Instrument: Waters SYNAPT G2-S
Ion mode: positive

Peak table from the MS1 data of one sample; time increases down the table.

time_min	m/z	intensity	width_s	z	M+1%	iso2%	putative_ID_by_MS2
13.19	771.609	7.3e2	2	-	-	-
13.19	929.729	9.1e2	1	-	-	-
13.19	360.362	1.3e3	16	-	-	-
13.19	791.557	6.3e2	3	-	-	-
13.20	792.669	9.5e2	14	1	65	-
13.20	605.605	1.1e3	4	-	-	-
13.20	912.732	6.0e2	7	-	-	-
13.21	731.441	6.1e2	2	-	-	-
13.21	341.267	7.2e2	4	-	-	-
13.21	603.534	7.0e2	4	-	-	-
13.23	407.336	8.6e2	7	1	25	-
13.23	767.664	7.0e2	3	-	-	-
13.23	424.363	6.3e2	6	-	-	-
13.23	791.556	5.7e2	6	-	-	-
13.24	363.310	1.3e3	7	1	27	-
13.24	954.722	6.2e2	4	1	69	-
13.24	329.250	6.1e2	3	-	-	-
13.27	297.239	6.5e2	4	-	-	-
13.27	467.372	6.0e2	8	-	-	-
13.27	930.737	6.0e2	12	-	-	-
13.29	761.593	6.7e2	3	-	-	-
13.30	911.735	8.8e2	4	-	-	-
13.30	594.344	5.7e2	4	-	-	-
13.31	929.718	8.0e2	7	-	-	-
13.31	910.717	6.8e2	8	-	-	-
13.32	927.716	9.7e2	10	-	-	-
13.33	593.339	1.8e3	6	-	-	-
13.34	929.731	1.1e3	3	-	-	-
13.34	925.712	7.3e2	2	-	-	-
13.34	771.610	7.2e2	4	1	49	-
13.34	925.683	6.5e2	3	-	-	-
13.34	927.728	7.0e2	8	-	-	-
13.35	910.721	6.1e2	9	-	-	-
13.35	631.621	6.1e2	5	1	41	-
13.36	630.618	1.1e3	5	-	-	-
13.36	790.567	1.0e3	2	-	-	-
13.37	912.733	6.8e2	6	-	-	-
13.37	556.442	5.9e2	12	-	-	-
13.37	955.722	6.7e2	4	-	-	-
13.37	493.392	6.9e2	2	-	-	-
13.38	911.740	8.1e2	2	-	-	-
13.38	930.744	5.9e2	9	-	-	-
13.38	791.565	7.4e2	5	-	-	-
13.39	928.714	9.7e2	11	-	-	-
13.39	400.378	6.6e2	21	-	-	-
13.40	927.718	9.1e2	6	-	-	-
13.41	280.095	5.9e2	2	-	-	-
13.42	593.342	8.4e2	1	-	-	-
13.42	928.731	5.8e2	5	-	-	-
13.42	925.696	6.4e2	7	1	81	47
13.43	630.622	1.0e3	4	-	-	-
13.43	797.631	6.3e2	4	-	-	-
13.44	787.593	5.9e2	6	1	65	-
13.44	579.535	9.2e2	12	-	-	-
13.44	615.496	5.7e2	3	-	-	-
13.44	251.046	8.9e2	7	-	-	-
13.46	614.482	8.2e2	12	-	-	-
13.48	761.595	6.1e2	3	-	-	-
13.49	361.368	6.3e2	3	-	-	-
13.51	791.570	6.3e2	5	-	-	-
13.52	268.264	6.0e2	6	-	-	-
13.52	474.402	5.8e2	6	-	-	-
13.52	929.739	1.1e3	6	-	-	-
13.52	767.661	8.5e2	9	-	-	-
13.53	360.363	2.7e3	9	1	28	-
13.53	570.458	8.4e2	9	-	-	-
13.53	793.673	6.8e2	5	1	43	-
13.53	761.589	6.7e2	4	-	-	-
13.53	927.728	8.0e2	7	-	-	-
13.54	909.707	8.1e2	6	-	-	-
13.54	928.697	6.4e2	3	-	-	-
13.55	526.432	7.3e2	2	-	-	-
13.55	338.341	6.3e2	5	-	-	-
13.55	954.732	6.2e2	3	-	-	-
13.55	580.538	5.9e2	4	-	-	-
13.56	929.722	1.3e3	3	-	-	-
13.56	468.388	6.7e2	13	-	-	-
13.57	925.699	9.0e2	4	-	-	-
13.58	767.655	1.2e3	3	-	-	-
13.58	1131.788	7.8e2	3	-	-	-
13.58	526.437	7.3e2	1	1	34	-
13.59	363.313	8.5e2	2	1	37	-
13.59	399.326	5.8e2	3	-	-	-
13.60	280.097	1.0e3	55	-	-	-
13.60	575.503	6.2e2	5	-	-	-
13.60	618.618	6.1e2	5	-	-	-
13.61	493.388	8.2e2	3	-	-	-
13.61	954.734	6.3e2	4	-	-	-
13.63	593.337	8.9e2	7	-	-	-
13.64	161.060	1.1e4	29	1	15	-
13.65	579.534	1.1e3	10	-	-	-
13.65	791.559	8.9e2	2	-	-	-
13.65	655.566	6.0e2	5	-	-	-
13.65	909.725	5.8e2	5	-	-	-
13.65	133.065	3.0e3	17	-	-	-
13.65	911.728	1.2e3	14	-	-	-
13.66	179.070	8.0e2	10	-	-	-
13.66	925.694	6.6e2	4	-	-	-
13.67	365.278	6.4e2	1	-	-	-
13.67	787.600	7.8e2	2	-	-	-
13.67	702.534	6.9e2	6	-	-	-
13.67	910.715	6.8e2	6	-	-	-
13.67	399.325	5.7e2	2	-	-	-
13.68	927.705	9.4e2	6	-	-	-
13.68	771.607	8.7e2	2	-	-	-
13.68	941.698	6.3e2	3	-	-	-
13.69	927.717	8.3e2	8	-	-	-
13.70	955.732	6.3e2	4	1	52	-
13.70	332.331	1.4e3	27	-	-	-
13.70	658.509	7.2e2	12	-	-	-
13.70	413.266	6.0e2	30	-	-	-
13.70	929.719	6.2e2	3	-	-	-
13.71	939.684	5.9e2	5	-	-	-
13.74	911.739	6.7e2	3	-	-	-
13.74	943.711	6.2e2	1	-	-	-
13.74	926.692	6.1e2	8	1	70	-
13.74	793.682	5.7e2	4	1	75	-
13.74	909.712	1.0e3	9	1	48	-
13.74	702.534	7.7e2	11	-	-	-
13.74	311.256	7.3e2	10	-	-	-
13.77	790.559	2.2e3	11	-	-	-
13.77	570.457	9.3e2	6	-	-	-
13.77	430.390	9.0e2	12	-	-	-
13.77	625.364	1.6e3	11	1	37	-
13.77	614.485	9.6e2	10	-	-	-
13.77	772.619	5.7e2	6	-	-	-
13.78	663.452	6.9e2	4	-	-	-
13.78	575.507	7.8e2	5	-	-	-
13.78	812.537	7.4e2	10	-	-	-
13.80	526.427	8.7e2	2	1	38	-
13.80	955.726	7.5e2	7	-	-	-
13.80	887.557	7.4e2	5	-	-	-
13.80	929.710	7.2e2	10	-	-	-
13.81	482.403	6.0e2	6	-	-	-
13.83	953.737	7.3e2	2	-	-	-
13.83	384.333	6.9e2	4	-	-	-
13.83	787.590	6.4e2	2	-	-	-
13.84	1131.788	8.4e2	4	-	-	-
13.84	941.689	5.9e2	1	-	-	-
13.84	744.945	5.7e2	2	-	-	-
13.85	730.927	9.5e2	1	-	-	-
13.85	943.706	5.8e2	6	-	-	-
13.85	883.698	6.6e2	5	-	-	-
13.86	925.713	7.6e2	2	-	-	-
13.86	771.614	7.5e2	3	1	52	-
13.86	519.404	6.1e2	5	-	-	-
13.87	928.728	1.1e3	2	-	-	-
13.87	787.603	7.7e2	1	-	-	-
13.87	929.753	6.8e2	4	-	-	-
13.87	658.510	6.3e2	4	-	-	-
13.87	929.735	1.2e3	7	-	-	-
13.87	301.286	7.4e2	1	-	-	-
13.88	631.566	9.8e2	20	-	-	-
13.88	361.366	6.9e2	10	-	-	-
13.88	526.435	5.7e2	2	-	-	-
13.89	526.431	7.7e2	7	-	-	-
13.89	911.721	1.1e3	2	-	-	-
13.89	885.713	5.8e2	3	1	44	-
13.90	941.693	6.0e2	11	-	-	-
13.90	909.717	9.7e2	4	-	-	-
13.90	743.938	6.6e2	5	-	-	-
13.90	955.717	5.7e2	2	-	-	-
13.91	928.712	1.4e3	17	-	-	-
13.91	941.704	7.6e2	9	-	-	-
13.91	794.679	5.7e2	2	-	-	-
13.92	607.353	1.8e3	5	1	33	9
13.92	577.513	7.4e2	2	-	-	-
13.92	430.386	6.4e2	2	1	46	-
13.93	179.070	7.2e2	8	-	-	-
13.93	943.726	6.0e2	4	-	-	-
13.93	182.191	1.4e3	56	-	-	-
13.93	1132.793	5.9e2	8	-	-	-
13.93	954.724	7.5e2	10	1	74	-
13.93	774.927	5.9e2	5	-	-	-
13.93	655.565	5.7e2	10	-	-	-
13.94	631.566	1.3e3	3	-	-	-
13.94	482.405	7.8e2	7	-	-	-
13.94	787.579	6.4e2	7	-	-	-
13.95	927.707	7.9e2	4	-	-	-
13.96	685.551	6.3e2	5	-	-	-
13.97	929.716	1.1e3	6	-	-	-
13.97	312.362	9.7e2	9	-	-	-
13.97	607.559	7.0e2	6	-	-	-
13.98	1131.782	6.9e2	4	-	-	-
13.99	925.684	6.5e2	5	-	-	-
13.99	270.279	1.6e3	9	1	20	-
13.99	834.520	5.9e2	5	-	-	-
14.02	663.452	5.9e2	11	-	-	-
14.03	943.722	7.7e2	2	-	-	-
14.03	615.494	6.4e2	12	-	-	-
14.03	311.256	7.3e2	4	-	-	-
14.03	632.569	6.3e2	9	-	-	-
14.03	911.716	5.9e2	1	-	-	-
14.04	887.563	7.5e2	4	-	-	-
14.04	268.264	5.7e2	8	-	-	-
14.06	731.439	8.9e2	2	-	-	-
14.06	575.503	7.1e2	8	-	-	-
14.06	400.379	6.6e2	8	-	-	-
14.06	761.587	5.7e2	11	-	-	-
14.06	791.561	9.1e2	4	-	-	-
14.06	817.577	6.1e2	5	-	-	-
14.07	783.569	5.7e2	3	-	-	-
14.07	743.937	7.5e2	14	-	-	-
14.07	955.716	6.4e2	9	-	-	-
14.07	883.703	6.2e2	4	-	-	-
14.07	929.744	1.0e3	2	-	-	-
14.07	589.483	6.0e2	16	-	-	-
14.07	614.486	6.0e2	2	-	-	-
14.08	384.334	9.5e2	4	-	-	-
14.08	797.623	7.9e2	4	-	-	-
14.08	813.541	5.7e2	1	-	-	-
14.09	793.673	7.4e2	16	-	-	-
14.09	783.573	6.0e2	10	-	-	-
14.09	927.708	8.4e2	2	-	-	-
14.09	441.297	8.3e2	16	-	-	-
14.09	955.741	5.9e2	10	-	-	-
14.09	787.602	5.8e2	4	-	-	-
14.09	913.738	6.3e2	5	-	-	-
14.09	603.541	5.8e2	2	-	-	-
14.09	812.549	5.8e2	1	-	-	-
14.10	383.331	2.4e3	52	-	-	-
14.10	928.709	1.7e3	3	-	-	-
14.10	579.534	1.4e3	27	-	-	-
14.10	631.621	8.9e2	16	-	-	-
14.10	575.503	7.9e2	11	-	-	-
14.10	930.744	7.4e2	8	-	-	-
14.10	762.425	7.2e2	8	-	-	-
14.10	939.686	5.9e2	2	-	-	-
14.10	767.658	1.3e3	8	-	-	-
14.11	928.735	7.2e2	8	-	-	-
14.11	663.460	6.3e2	2	1	50	-
14.11	929.732	1.6e3	5	-	-	-
14.11	792.670	1.4e3	22	-	-	-
14.11	467.373	8.9e2	6	-	-	-
14.11	290.087	6.7e2	23	-	-	-
14.11	591.499	5.9e2	4	-	-	-
14.12	473.399	1.3e3	19	-	-	-
14.12	365.277	7.5e2	3	-	-	-
14.13	799.569	6.2e2	4	-	-	-
14.13	955.730	5.9e2	2	-	-	-
14.14	731.935	6.2e2	3	-	-	-
14.14	787.581	5.8e2	5	-	-	-
14.15	301.212	1.0e3	7	1	31	-
14.15	912.739	7.9e2	3	-	-	-
14.15	578.521	6.5e2	12	-	-	-
14.15	295.194	6.4e2	9	-	-	-
14.15	576.505	5.7e2	7	-	-	-
14.15	928.711	1.4e3	8	-	-	-
14.15	605.606	1.4e3	33	-	-	-
14.15	603.534	8.4e2	23	-	-	-
14.15	282.280	5.9e2	18	-	-	-
14.16	605.550	7.0e3	84	1	45	-
14.16	812.540	8.4e2	3	-	-	-
14.16	631.624	7.7e2	9	-	-	-
14.16	467.372	7.5e2	5	-	-	-
14.16	663.452	6.7e2	7	-	-	-
14.16	283.264	6.6e2	9	-	-	-
14.16	910.716	8.9e2	13	-	-	-
14.16	551.504	6.1e2	12	-	-	-
14.17	604.603	2.6e3	49	-	-	-
14.17	744.441	9.2e2	2	-	-	-
14.17	911.730	1.7e3	12	-	-	-
14.17	493.389	1.1e3	15	1	32	-
14.17	332.332	1.0e3	2	-	-	-
14.17	943.712	8.3e2	3	-	-	-
14.17	955.758	7.1e2	2	-	-	-
14.17	618.618	1.1e3	16	1	40	-
14.17	793.674	7.6e2	9	-	-	-
14.17	885.714	7.0e2	19	-	-	-
14.17	1132.791	6.8e2	8	-	-	-
14.17	329.250	6.7e2	5	-	-	-
14.18	797.617	6.1e2	4	-	-	-
14.18	827.635	5.7e2	4	1	55	-
14.18	771.611	1.0e3	25	-	-	-
14.18	909.706	9.5e2	2	-	-	-
14.18	954.728	9.0e2	13	-	-	-
14.18	794.680	7.6e2	4	-	-	-
14.19	730.932	1.6e3	13	-	-	-
14.19	930.745	9.5e2	6	-	-	-
14.19	887.568	8.5e2	3	-	-	-
14.19	942.719	6.0e2	8	-	-	-
14.19	780.671	6.4e2	17	-	-	-
14.19	812.531	6.0e2	3	-	-	-
14.20	913.742	7.9e2	18	-	-	-
14.20	812.542	7.6e2	6	-	-	-
14.20	772.612	6.2e2	11	-	-	-
14.20	630.618	1.7e3	22	-	-	-
14.20	369.352	1.0e3	15	-	-	-
14.20	607.557	8.7e2	17	-	-	-
14.20	632.569	6.5e2	10	-	-	-
14.21	925.711	8.6e2	2	-	-	-
14.21	761.590	7.1e2	3	-	-	-
14.21	631.493	5.7e2	10	-	-	-
14.21	577.518	1.6e3	23	-	-	-
14.21	929.744	1.2e3	7	-	-	-
14.21	579.534	9.5e2	9	-	-	-
14.21	615.496	8.6e2	4	-	-	-
14.21	618.622	7.2e2	3	-	-	-
14.21	941.693	6.7e2	4	1	77	-
14.21	787.610	6.4e2	4	-	-	-
14.22	909.728	8.3e2	2	-	-	-
14.23	761.919	1.0e3	5	2	65	-
14.23	955.728	6.6e2	4	1	42	-
14.24	766.655	2.5e3	48	-	-	-
14.24	927.721	1.4e3	14	-	-	-
14.24	441.298	1.0e3	8	-	-	-
14.24	935.729	6.2e2	6	-	-	-
14.24	787.595	6.0e2	8	1	77	-
14.24	578.525	5.9e2	3	-	-	-
14.24	204.087	5.8e2	8	-	-	-
14.24	731.434	1.3e3	16	-	-	-
14.24	762.424	7.0e2	6	-	-	-
14.24	663.460	6.9e2	7	-	-	-
14.25	767.660	1.4e3	6	-	-	-
14.25	631.618	7.8e2	5	-	-	-
14.25	925.689	6.5e2	10	-	-	-
14.25	953.741	6.3e2	8	-	-	-
14.25	951.715	6.2e2	6	-	-	-
14.25	607.562	7.1e2	5	-	-	-
14.28	881.688	7.0e2	4	1	42	-
14.28	607.355	1.0e3	5	1	23	-
14.28	618.611	6.9e2	3	-	-	-
14.29	911.730	1.6e3	16	-	-	-
14.29	928.718	1.5e3	4	-	-	-
14.30	909.715	1.2e3	22	-	-	-
14.32	430.390	6.5e2	10	1	37	-
14.32	927.694	7.2e2	6	-	-	-
14.32	743.933	6.6e2	2	-	-	-
14.32	929.709	1.0e3	15	-	-	-
14.32	791.562	8.7e2	12	1	35	-
14.32	927.735	8.0e2	5	-	-	-
14.32	467.372	8.0e2	2	-	-	-
14.32	780.667	5.9e2	4	-	-	-
14.33	791.571	7.6e2	5	-	-	-
14.34	730.927	8.0e2	2	-	-	-
14.34	575.503	6.6e2	10	-	-	-
14.34	942.712	5.8e2	4	-	-	-
14.34	912.733	1.0e3	7	-	-	-
14.34	928.700	9.5e2	2	-	-	-
14.35	743.941	7.2e2	9	1	57	-
14.35	937.746	5.7e2	5	-	-	-
14.35	631.624	7.0e2	1	-	-	-
14.36	954.737	6.9e2	1	-	-	-
14.36	929.737	1.6e3	1	-	-	-
14.37	631.571	8.5e2	3	-	-	-
14.37	730.936	8.9e2	2	-	-	-
14.37	663.453	7.3e2	5	-	-	-
14.37	493.385	6.5e2	4	-	-	-
14.37	943.700	6.0e2	4	-	-	-
14.38	945.717	8.4e2	2	1	51	-
14.38	579.533	6.5e2	6	-	-	-
14.39	797.620	5.9e2	3	-	-	-
14.39	792.664	8.4e2	2	-	-	-
14.39	926.704	6.6e2	3	-	-	-
14.39	1131.790	5.9e2	5	-	-	-
14.40	909.718	8.7e2	4	-	-	-
14.40	766.652	1.4e3	3	-	-	-
14.41	927.734	6.8e2	2	-	-	-
14.41	927.705	6.0e2	2	-	-	-
14.42	312.362	8.4e2	5	-	-	-
14.42	929.727	1.2e3	2	-	-	-
14.42	925.696	1.0e3	1	-	-	-
14.43	954.742	5.8e2	2	-	-	-
14.44	943.709	6.2e2	3	-	-	-
14.44	797.626	7.2e2	4	-	-	-
14.46	766.655	1.2e3	2	-	-	-
14.46	280.098	7.3e2	7	-	-	-
14.46	941.699	7.0e2	1	-	-	-
14.47	969.720	5.7e2	2	-	-	-
14.48	170.129	6.4e2	4	-	-	-
14.49	365.277	9.9e2	5	-	-	-
14.49	909.710	6.2e2	3	-	-	-
14.50	98.976	3.7e3	7	-	-	-
14.50	256.965	7.8e2	4	-	-	-
14.50	604.600	6.9e2	5	-	-	-
14.50	517.695	9.5e2	6	-	-	-
14.51	187.145	6.4e2	5	-	-	-
14.53	1034.380	1.0e3	9	1	48	-
14.53	140.002	6.7e2	7	-	-	-
14.55	866.192	7.6e2	5	-	-	-
14.56	791.108	7.5e2	3	-	-	-
14.56	428.036	2.5e3	8	1	15	-
14.56	836.146	1.6e3	5	1	28	-
14.56	1002.488	7.3e2	2	-	-	-
14.57	812.086	1.2e3	3	-	-	-
14.58	790.103	3.0e3	5	-	-	-
14.58	136.063	9.1e2	3	-	-	-
14.58	768.121	1.3e4	7	1	30	-	C21H37N7O16P3S+
14.58	384.564	2.1e3	8	2	29	-
14.58	1197.190	1.1e3	2	-	-	-
14.58	508.003	9.1e2	6	-	-	-
14.58	1196.999	9.1e2	3	-	-	-
14.58	1002.668	8.4e2	2	-	-	-
14.59	1196.599	1.2e3	2	-	-	-
14.59	261.127	1.1e3	6	-	-	-
14.61	759.230	2.7e3	8	1	29	-
14.61	380.118	2.1e3	6	-	-	-
14.64	1138.338	1.1e3	2	-	-	-
14.76	1180.588	1.1e3	3	-	-	-
